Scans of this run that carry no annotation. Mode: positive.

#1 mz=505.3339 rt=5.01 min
110.1017 [10] / 158.9316 [10] / 167.9911 [6] / 178.9573 [10] / 185.0771 [11] / 204.0708 [8] / 229.0693 [7] / 248.9264 [7] / 251.0416 [8] / 263.1107 [8] / 266.1601 [12] / 317.1805 [13] / 320.0616 [13] / 328.9780 [17] / 333.0068 [5] / 338.9678 [11] / 351.1937 [7] / 361.8115 [8] / 367.1701 [7] / 377.2175 [10] / 385.0878 [8] / 390.0146 [13] / 396.9901 [6] / 402.7698 [12] / 412.0017 [9] / 418.3730 [8] / 424.1993 [10] / 439.1454 [9] / 440.8717 [9] / 458.0782 [13] / 458.7379 [10] / 465.2236 [7] / 469.9734 [10] / 476.7809 [8] / 490.4590 [13] / 505.3357 [100]

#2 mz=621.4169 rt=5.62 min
85.0308 [16] / 106.0658 [14] / 117.9978 [16] / 149.0098 [10] / 174.9907 [11] / 178.9228 [9] / 179.9559 [20] / 181.0589 [13] / 185.0095 [15] / 223.0175 [9] / 237.0197 [12] / 243.1396 [11] / 262.0253 [12] / 293.2029 [12] / 307.9242 [12] / 347.0266 [10] / 372.9828 [10] / 402.1559 [9] / 412.1068 [10] / 421.0447 [9] / 426.0644 [10] / 433.8049 [14] / 434.9443 [13] / 439.7624 [11] / 470.6979 [11] / 486.0580 [9] / 486.1719 [11] / 487.7335 [11] / 492.7510 [16] / 498.9125 [14] / 501.5044 [13] / 540.9903 [12] / 563.2457 [9] / 573.1821 [11] / 602.9707 [14] / 621.4149 [100]

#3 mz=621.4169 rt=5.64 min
104.0305 [13] / 110.0184 [9] / 126.9813 [11] / 131.0021 [8] / 136.0067 [12] / 142.9362 [7] / 159.0294 [7] / 201.1565 [11] / 215.9381 [12] / 245.0808 [8] / 264.9456 [8] / 297.9087 [8] / 334.1143 [7] / 345.0262 [9] / 349.2372 [7] / 356.8453 [8] / 372.2768 [9] / 389.2537 [7] / 397.1964 [7] / 398.2271 [9] / 414.2646 [7] / 432.9608 [9] / 437.9760 [8] / 469.9823 [9] / 478.3711 [7] / 494.9909 [9] / 504.2237 [8] / 526.1823 [7] / 534.0728 [8] / 540.0214 [14] / 558.0120 [9] / 561.0025 [9] / 573.3060 [9] / 578.1998 [9] / 581.2294 [7] / 621.4163 [100]

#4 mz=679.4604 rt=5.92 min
100.9475 [7] / 115.9574 [7] / 125.0288 [9] / 172.0318 [9] / 184.0670 [8] / 211.9402 [8] / 216.8621 [10] / 272.8630 [10] / 299.1828 [7] / 320.8517 [6] / 331.9086 [8] / 360.0969 [6] / 364.8925 [8] / 369.1649 [11] / 393.2168 [11] / 401.0523 [6] / 439.0664 [6] / 441.1306 [6] / 450.8192 [6] / 454.8293 [7] / 464.2552 [8] / 466.1760 [7] / 471.0601 [6] / 499.9919 [6] / 520.9694 [7] / 535.1940 [8] / 542.8411 [6] / 545.8929 [7] / 552.3024 [6] / 557.9929 [7] / 579.1367 [6] / 598.0311 [7] / 633.3885 [7] / 662.8549 [7] / 675.4943 [8] / 679.4608 [100]

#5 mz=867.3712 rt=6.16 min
148.0456 [5] / 171.7921 [4] / 186.9424 [5] / 216.2449 [5] / 248.7917 [4] / 307.1294 [5] / 343.9305 [6] / 355.1650 [4] / 422.6779 [5] / 438.2010 [4] / 440.2044 [5] / 441.1392 [4] / 444.2090 [4] / 445.7227 [4] / 450.3005 [4] / 452.9836 [4] / 453.1677 [100] / 454.1720 [32] / 454.3294 [4] / 454.4142 [5] / 455.1686 [13] / 455.2493 [6] / 455.3511 [6] / 456.1617 [4] / 456.1914 [6] / 457.0664 [4] / 491.8558 [5] / 676.1457 [5] / 704.1296 [4] / 761.0811 [4] / 769.1804 [4] / 769.3678 [4] / 773.6469 [4] / 797.0375 [5] / 808.9907 [4] / 823.1816 [4]

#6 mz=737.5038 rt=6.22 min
117.0883 [13] / 121.0053 [9] / 125.0377 [9] / 136.0739 [8] / 175.1407 [11] / 199.1037 [9] / 235.1597 [8] / 271.2108 [8] / 281.0240 [8] / 297.9979 [8] / 313.1647 [11] / 357.2511 [9] / 417.9669 [10] / 431.1924 [10] / 435.4420 [8] / 437.0197 [9] / 437.1949 [14] / 437.2567 [8] / 439.1958 [8] / 453.1651 [8] / 466.8590 [8] / 471.2200 [8] / 475.7574 [8] / 487.9357 [8] / 489.1527 [10] / 538.3676 [8] / 578.1378 [10] / 578.6397 [8] / 606.8969 [9] / 622.9862 [21] / 652.3951 [11] / 683.3185 [8] / 701.1842 [8] / 726.5331 [9] / 735.4170 [12] / 737.5026 [100]

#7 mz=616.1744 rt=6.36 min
102.9849 [7] / 109.1049 [9] / 111.1031 [6] / 115.0751 [7] / 117.0861 [6] / 149.9552 [7] / 151.9873 [6] / 259.0125 [5] / 273.0305 [7] / 289.1223 [7] / 291.9345 [6] / 318.1548 [6] / 384.0237 [5] / 400.0935 [6] / 408.6999 [9] / 423.1315 [6] / 447.2263 [6] / 452.1413 [6] / 457.2320 [6] / 492.9672 [7] / 494.7695 [6] / 498.1580 [7] / 530.1291 [6] / 535.2906 [6] / 536.1234 [7] / 541.4064 [9] / 555.1731 [6] / 557.1581 [67] / 558.1656 [22] / 558.2325 [6] / 559.1017 [9] / 559.2521 [10] / 562.1517 [5] / 613.3336 [9] / 614.1780 [12] / 616.1737 [100]

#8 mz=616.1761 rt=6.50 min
225.0974 [3] / 272.8665 [2] / 281.0007 [2] / 304.8623 [3] / 312.9713 [2] / 337.2757 [2] / 350.8998 [2] / 353.1301 [3] / 389.2733 [3] / 431.2709 [2] / 441.5235 [3] / 443.8154 [2] / 467.0222 [3] / 474.1372 [2] / 498.1496 [4] / 498.1937 [2] / 499.1202 [2] / 528.1266 [3] / 536.9986 [2] / 538.9627 [3] / 539.1335 [3] / 543.1455 [2] / 544.1298 [3] / 545.1458 [3] / 545.2990 [2] / 555.1686 [3] / 556.1641 [2] / 557.1617 [35] / 558.1666 [20] / 558.2535 [2] / 560.1703 [2] / 574.1489 [2] / 579.6587 [2] / 613.3192 [2] / 614.1797 [7] / 616.1768 [100]

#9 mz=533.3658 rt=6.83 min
164.9315 [12] / 184.0779 [10] / 194.9323 [13] / 213.1168 [13] / 232.8242 [11] / 234.1425 [10] / 253.0772 [12] / 257.1029 [13] / 261.9159 [8] / 272.1739 [8] / 285.0704 [9] / 351.1789 [12] / 358.1569 [12] / 363.0301 [12] / 367.0521 [10] / 405.1591 [9] / 407.0579 [8] / 414.8635 [7] / 432.9276 [10] / 439.1872 [7] / 441.1515 [12] / 445.0387 [12] / 463.1979 [10] / 490.8950 [10] / 515.1194 [8] / 531.3381 [11] / 531.3702 [10] / 531.4435 [10] / 533.3607 [100]

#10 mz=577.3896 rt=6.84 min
173.0188 [12] / 184.0633 [14] / 273.1488 [12] / 289.1899 [6] / 311.2538 [7] / 322.1955 [9] / 325.1423 [12] / 330.0426 [10] / 367.7798 [8] / 371.1653 [8] / 385.1035 [9] / 402.9175 [10] / 405.0431 [12] / 415.0011 [8] / 421.3547 [7] / 435.2924 [8] / 450.1653 [12] / 453.0294 [7] / 457.3000 [11] / 459.2508 [15] / 460.2516 [9] / 460.9503 [9] / 463.8784 [9] / 471.2629 [11] / 478.2645 [11] / 481.2229 [11] / 482.2656 [8] / 497.0360 [6] / 507.3304 [10] / 509.1454 [7] / 515.0247 [7] / 518.3281 [10] / 519.3238 [8] / 533.1633 [9] / 575.2827 [12] / 577.3905 [100]

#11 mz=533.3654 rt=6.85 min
173.0136 [7] / 184.0698 [9] / 191.0799 [10] / 195.9940 [5] / 210.8939 [7] / 215.0538 [7] / 254.8893 [6] / 260.1270 [8] / 260.9356 [10] / 287.1181 [13] / 292.2301 [7] / 297.0240 [8] / 300.0740 [8] / 311.1486 [9] / 337.0054 [10] / 351.8609 [4] / 354.8166 [6] / 358.1418 [9] / 365.0934 [5] / 367.8370 [5] / 395.0361 [5] / 405.1791 [10] / 406.4846 [12] / 473.1722 [6] / 487.0357 [8] / 493.1437 [6] / 515.8777 [7] / 526.9621 [4] / 533.3642 [100]

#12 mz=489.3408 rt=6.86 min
142.9457 [6] / 154.9392 [7] / 177.1245 [8] / 201.1423 [7] / 202.1127 [9] / 217.0817 [7] / 225.2196 [6] / 252.9097 [8] / 262.9915 [5] / 265.0716 [5] / 278.7159 [6] / 288.0013 [5] / 298.1694 [7] / 305.6748 [6] / 338.0938 [7] / 357.1641 [7] / 359.1884 [8] / 371.1636 [21] / 372.1693 [5] / 374.2199 [5] / 383.1525 [16] / 389.1750 [5] / 393.2247 [6] / 401.1800 [5] / 402.1678 [5] / 403.1790 [5] / 415.3252 [5] / 419.1691 [13] / 420.1823 [7] / 421.1670 [7] / 424.1830 [5] / 437.1834 [11] / 446.2137 [5] / 487.2068 [6] / 487.3516 [8] / 489.3376 [100]

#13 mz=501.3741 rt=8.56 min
101.0235 [9] / 109.1070 [8] / 164.9316 [8] / 186.0737 [7] / 191.0360 [9] / 226.9443 [8] / 231.0292 [6] / 233.2310 [9] / 274.9819 [9] / 325.3253 [9] / 357.1421 [6] / 363.0719 [5] / 365.2607 [9] / 366.9989 [5] / 373.2325 [11] / 385.1895 [10] / 441.4106 [8] / 443.1664 [6] / 453.2369 [7] / 453.4147 [7] / 458.2827 [10] / 495.9953 [7] / 498.3045 [6] / 501.3766 [100]

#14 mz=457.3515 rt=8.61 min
115.0731 [9] / 184.8882 [13] / 211.0531 [7] / 225.0827 [9] / 227.1123 [7] / 235.1112 [7] / 262.9565 [6] / 263.0661 [6] / 320.2579 [4] / 322.1746 [8] / 343.2161 [7] / 344.9787 [12] / 348.7363 [6] / 359.1514 [4] / 362.0807 [8] / 369.2267 [9] / 422.2617 [11] / 454.1563 [6] / 457.3500 [100]

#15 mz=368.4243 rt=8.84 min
97.0984 [13] / 135.1158 [13] / 145.0235 [14] / 169.0339 [13] / 170.9960 [18] / 177.1539 [10] / 183.1838 [11] / 184.1618 [16] / 203.1890 [14] / 206.1637 [17] / 213.1113 [11] / 223.0860 [17] / 265.1335 [14] / 267.2611 [12] / 288.0624 [17] / 288.2682 [13] / 324.3272 [97] / 325.3247 [38] / 326.3304 [12] / 345.2076 [12] / 349.2998 [13] / 366.4207 [7] / 368.4254 [100]

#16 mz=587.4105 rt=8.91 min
95.0875 [13] / 111.0488 [8] / 118.0800 [6] / 164.9190 [10] / 175.1277 [9] / 199.1319 [8] / 242.8518 [7] / 278.0298 [10] / 303.2370 [12] / 311.2929 [7] / 312.8450 [7] / 324.9851 [7] / 337.9152 [10] / 338.2734 [7] / 344.1521 [5] / 353.2649 [6] / 371.8018 [7] / 378.9498 [12] / 381.2907 [8] / 389.1443 [8] / 420.3114 [7] / 421.0942 [12] / 421.2697 [5] / 421.3227 [10] / 428.3000 [11] / 428.7979 [6] / 444.7460 [4] / 469.3453 [7] / 472.3085 [10] / 516.4475 [9] / 519.7777 [10] / 561.1915 [5] / 585.3925 [7] / 585.8832 [7] / 587.4146 [100]

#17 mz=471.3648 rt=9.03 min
80.9441 [11] / 139.0772 [10] / 140.0683 [9] / 162.0167 [9] / 165.0519 [14] / 182.0937 [7] / 190.9018 [6] / 209.0136 [10] / 211.1110 [8] / 228.2372 [7] / 251.0423 [11] / 273.1758 [7] / 289.1737 [7] / 310.1648 [12] / 330.2095 [7] / 335.2896 [14] / 353.2652 [6] / 357.2630 [9] / 360.1732 [6] / 385.1473 [7] / 387.9339 [13] / 390.3455 [9] / 403.3496 [7] / 419.2325 [7] / 427.3177 [13] / 458.8881 [8] / 469.3285 [18] / 469.5309 [7] / 471.3652 [100]

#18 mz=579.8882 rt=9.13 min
87.0423 [78] / 105.9963 [77] / 117.0905 [97] / 138.0287 [80] / 146.1122 [73] / 158.9568 [61] / 200.1176 [88] / 203.1317 [95] / 229.1401 [100] / 242.8732 [78] / 283.2511 [78] / 284.9700 [62] / 293.1996 [61] / 294.2557 [55] / 299.0627 [62] / 314.7568 [77] / 327.2392 [68] / 369.3868 [65] / 371.1660 [76] / 374.2702 [78] / 379.2437 [77] / 397.4461 [64] / 409.2107 [70] / 414.2526 [59] / 417.2723 [86] / 420.3315 [61] / 437.2068 [65] / 439.9961 [61]

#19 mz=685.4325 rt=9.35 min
87.0423 [6] / 99.0768 [5] / 132.0369 [6] / 157.1173 [8] / 176.1337 [6] / 184.0804 [5] / 190.9039 [7] / 203.1319 [7] / 207.1119 [7] / 243.3006 [7] / 284.8179 [7] / 287.2257 [5] / 352.0434 [6] / 353.2641 [7] / 370.2541 [7] / 371.1535 [5] / 380.4441 [6] / 381.2955 [8] / 386.7590 [6] / 410.9935 [6] / 425.1700 [5] / 434.1648 [5] / 443.0069 [6] / 447.7180 [9] / 466.9572 [6] / 517.1604 [5] / 563.1509 [5] / 564.3639 [7] / 604.9682 [7] / 609.4106 [6] / 631.4536 [5] / 631.8732 [6] / 677.1636 [5] / 680.3746 [6] / 683.4216 [6] / 685.4338 [100]

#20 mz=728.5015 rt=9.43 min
93.1187 [17] / 99.0790 [13] / 117.0907 [13] / 139.0749 [13] / 140.0683 [13] / 166.0878 [15] / 184.0737 [27] / 186.1227 [12] / 190.8990 [12] / 198.8657 [17] / 223.0506 [12] / 224.0581 [12] / 268.0516 [11] / 273.1921 [16] / 302.7078 [15] / 303.8329 [12] / 314.2814 [16] / 332.2173 [11] / 345.8544 [15] / 365.1854 [12] / 392.2919 [12] / 396.2231 [11] / 407.1671 [14] / 557.2338 [11] / 589.5532 [13] / 595.9343 [11] / 596.7547 [12] / 598.8203 [12] / 679.0861 [12] / 685.4368 [100] / 686.4396 [90] / 686.5764 [12] / 687.4448 [14] / 687.5019 [11] / 726.5031 [15] / 728.5027 [16]

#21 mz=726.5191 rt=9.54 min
154.0850 [4] / 157.1051 [4] / 175.1323 [8] / 175.1671 [4] / 176.1313 [3] / 185.0654 [5] / 203.1307 [3] / 215.1462 [4] / 230.0936 [4] / 273.1786 [4] / 313.2774 [4] / 389.2781 [4] / 406.4850 [4] / 408.3066 [4] / 465.3442 [4] / 505.3271 [4] / 511.4136 [4] / 547.4877 [4] / 551.3351 [4] / 598.7758 [3] / 607.3820 [5] / 640.4025 [4] / 640.4578 [4] / 640.9006 [4] / 657.4724 [4] / 662.5229 [4] / 663.4651 [6] / 664.4557 [7] / 685.2064 [4] / 685.4352 [100] / 685.5442 [6] / 686.0034 [4] / 686.4368 [68] / 686.5256 [5] / 687.4437 [13] / 688.4468 [5]

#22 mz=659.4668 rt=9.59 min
107.9661 [9] / 162.9084 [9] / 184.8800 [8] / 189.1369 [11] / 197.1090 [8] / 198.0367 [9] / 198.9945 [6] / 221.1515 [11] / 255.1564 [6] / 285.8299 [9] / 311.2894 [6] / 339.0013 [7] / 340.1076 [7] / 343.8940 [7] / 345.2113 [10] / 366.3713 [7] / 383.1370 [7] / 419.3257 [6] / 439.0921 [7] / 440.2175 [8] / 472.1617 [11] / 495.2666 [100] / 495.8985 [8] / 496.2664 [8] / 496.3412 [8] / 496.5090 [6] / 527.2276 [9] / 551.3275 [81] / 555.5194 [6] / 607.3863 [47] / 608.4047 [7] / 617.1904 [8] / 631.4650 [11] / 657.1975 [8] / 657.6083 [9] / 659.4673 [68]

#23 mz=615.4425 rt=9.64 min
87.0405 [6] / 117.0948 [5] / 145.0066 [8] / 149.0438 [7] / 175.1486 [5] / 176.0732 [7] / 198.0728 [6] / 261.0481 [10] / 264.8355 [5] / 274.9292 [5] / 296.0999 [7] / 313.3089 [4] / 324.8092 [5] / 326.8041 [5] / 335.2234 [5] / 355.0751 [7] / 374.9780 [6] / 375.1859 [4] / 382.2962 [5] / 384.9594 [5] / 409.1784 [5] / 419.3986 [8] / 436.0229 [8] / 447.3274 [5] / 473.0124 [6] / 476.0002 [6] / 498.3267 [6] / 500.4278 [5] / 531.2971 [7] / 548.5996 [5] / 569.3766 [7] / 573.3583 [6] / 602.4340 [5] / 611.8775 [4] / 613.3118 [6] / 615.4400 [100]

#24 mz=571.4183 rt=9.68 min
87.0443 [14] / 89.0701 [14] / 99.0849 [9] / 134.0020 [11] / 147.1305 [10] / 156.8213 [11] / 156.9483 [8] / 215.0950 [11] / 226.8996 [8] / 279.1479 [9] / 284.2927 [8] / 291.9349 [11] / 302.3099 [7] / 311.2956 [8] / 312.0298 [11] / 312.3298 [9] / 326.1328 [7] / 329.1661 [9] / 338.3318 [9] / 345.2075 [13] / 405.3358 [11] / 421.2696 [8] / 422.2943 [7] / 445.0226 [7] / 451.1534 [10] / 458.5598 [9] / 464.4101 [7] / 485.3007 [9] / 496.2216 [10] / 527.3553 [9] / 528.3646 [8] / 543.3840 [7] / 553.3267 [8] / 555.4235 [7] / 569.3486 [10] / 571.4174 [100]

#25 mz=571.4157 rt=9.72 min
109.1008 [14] / 113.8565 [11] / 127.1471 [11] / 156.9332 [10] / 162.9133 [12] / 174.9040 [12] / 175.0986 [14] / 185.8622 [17] / 204.1249 [12] / 207.1808 [16] / 227.8105 [9] / 239.1484 [10] / 247.8426 [10] / 307.1085 [14] / 312.3210 [8] / 325.2034 [12] / 337.1661 [10] / 342.7702 [9] / 353.3018 [9] / 364.1825 [11] / 367.1703 [9] / 383.2374 [11] / 397.2439 [12] / 400.7381 [15] / 403.1452 [11] / 419.3171 [16] / 424.1382 [14] / 429.3121 [9] / 469.2888 [12] / 483.2486 [9] / 500.4145 [9] / 504.2058 [11] / 514.9708 [11] / 555.0951 [10] / 569.3831 [15] / 571.4146 [100]

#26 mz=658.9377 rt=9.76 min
87.0430 [15] / 117.0882 [18] / 139.0300 [13] / 146.0856 [18] / 158.9666 [12] / 200.1230 [14] / 215.1412 [14] / 221.1333 [12] / 229.1414 [14] / 230.1536 [17] / 233.1802 [24] / 255.1569 [18] / 256.1698 [12] / 284.8139 [16] / 316.2005 [14] / 344.3100 [14] / 370.2427 [13] / 383.2604 [12] / 399.2271 [12] / 417.2386 [12] / 417.3165 [12] / 457.2795 [17] / 460.2931 [19] / 465.3479 [14] / 495.3311 [12] / 514.3751 [13] / 516.3291 [15] / 541.3276 [14] / 551.3304 [100] / 553.3912 [16] / 599.3394 [14] / 601.7409 [12] / 607.3862 [84] / 610.8940 [16] / 617.1694 [21] / 641.5139 [13]

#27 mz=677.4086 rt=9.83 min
100.1146 [7] / 278.1991 [8] / 282.8937 [7] / 284.2762 [10] / 284.8127 [7] / 343.1869 [12] / 344.8017 [9] / 357.1465 [9] / 397.2249 [8] / 408.9822 [9] / 419.7699 [8] / 426.7467 [8] / 436.3642 [7] / 439.2065 [16] / 440.2137 [8] / 449.0747 [8] / 462.4634 [10] / 491.3191 [8] / 495.2685 [78] / 496.2670 [19] / 503.2966 [7] / 551.1831 [8] / 551.3279 [80] / 551.4271 [11] / 552.3306 [27] / 560.9800 [10] / 570.3220 [8] / 594.9982 [7] / 606.9274 [9] / 607.3911 [71] / 608.3957 [33] / 663.4537 [100] / 664.4576 [32] / 664.5248 [7] / 675.3926 [8] / 677.4106 [25]

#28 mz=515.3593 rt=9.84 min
159.0448 [62] / 181.9431 [62] / 228.2342 [82] / 247.8619 [81] / 250.9604 [59] / 252.8723 [71] / 273.0115 [35] / 281.9149 [49] / 284.2695 [79] / 289.0825 [56] / 290.7952 [67] / 308.7975 [63] / 318.3932 [40] / 341.3040 [54] / 345.3519 [62] / 348.1466 [77] / 371.0589 [58] / 381.7919 [35] / 387.1707 [63] / 409.2999 [49] / 411.2849 [51] / 427.7863 [29] / 444.8385 [38] / 469.3078 [73] / 469.3457 [46] / 470.3281 [65] / 473.2901 [42] / 489.8133 [47] / 512.2103 [53] / 512.5011 [64] / 513.3884 [100] / 513.4977 [54]

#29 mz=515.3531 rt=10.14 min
117.0862 [11] / 162.9945 [9] / 174.9040 [13] / 181.9561 [7] / 182.8931 [10] / 184.8891 [9] / 190.1578 [9] / 200.8718 [9] / 257.2656 [10] / 274.7973 [9] / 283.2610 [11] / 284.8088 [9] / 291.0997 [7] / 291.7920 [8] / 310.8332 [7] / 312.9747 [8] / 321.2756 [7] / 344.0926 [11] / 344.2143 [7] / 346.2272 [12] / 363.8335 [8] / 381.8105 [11] / 389.2445 [11] / 411.2357 [11] / 412.2715 [11] / 417.1624 [13] / 428.7996 [9] / 469.2978 [12] / 471.2975 [10] / 473.4231 [8] / 492.7466 [7] / 513.3480 [10] / 513.4125 [27] / 513.4651 [8] / 513.5101 [10] / 515.3524 [100]

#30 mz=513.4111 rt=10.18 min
90.9749 [8] / 121.0992 [8] / 151.0379 [12] / 161.1900 [8] / 174.9381 [9] / 178.8749 [6] / 184.8873 [11] / 197.0975 [7] / 247.8863 [8] / 259.7937 [9] / 274.7906 [8] / 285.8328 [7] / 290.8012 [7] / 294.8833 [7] / 304.7719 [7] / 309.8141 [7] / 318.7934 [7] / 321.2578 [7] / 336.7955 [9] / 348.1532 [7] / 349.2742 [6] / 353.3690 [7] / 379.0150 [6] / 382.3272 [11] / 382.7937 [9] / 399.8272 [7] / 418.8571 [7] / 443.2960 [9] / 446.2431 [7] / 447.2851 [8] / 465.2409 [7] / 469.3661 [8] / 471.7895 [6] / 475.2587 [11] / 511.8177 [7] / 513.4111 [100]

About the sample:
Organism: Mus musculus
Instrument: maXis
Run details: genotype: specific pathogen free; method: extraction ethanol-water (9:1); C18 positive ESI; extract: ethanol-water (9:1); sex: female; health: healthy
Study: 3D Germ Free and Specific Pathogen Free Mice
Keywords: mouse
